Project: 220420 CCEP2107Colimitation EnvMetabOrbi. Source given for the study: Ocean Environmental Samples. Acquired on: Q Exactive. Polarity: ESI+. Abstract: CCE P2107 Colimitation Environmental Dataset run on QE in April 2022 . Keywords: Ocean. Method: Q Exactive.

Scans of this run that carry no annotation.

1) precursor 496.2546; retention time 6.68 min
383.1445:42 397.2054:41 401.1534:40 415.1656:49 415.2231:45 433.1801:41 443.2138:60 461.1683:100 461.2358:48 479.1825:53

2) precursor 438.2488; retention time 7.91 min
184.0736:62 343.1534:70 343.1913:56 357.2071:59 375.1777:64 385.2042:64 389.1560:74 403.1742:94 403.2127:100 421.1796:100

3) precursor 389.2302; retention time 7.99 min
81.0701:5 157.1009:4 311.1664:5 325.1820:5 339.1960:5 343.1937:4 357.2065:11 371.1823:10 371.2272:7 389.2336:100

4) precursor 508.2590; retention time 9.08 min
86.0966:4 104.1071:100 132.1020:24 178.1075:5 508.2607:6

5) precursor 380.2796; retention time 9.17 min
119.0857:53 145.1014:42 205.1225:74 299.2010:58 331.1538:51 331.1909:46 345.1689:52 345.2062:60 363.1798:73 380.2847:100
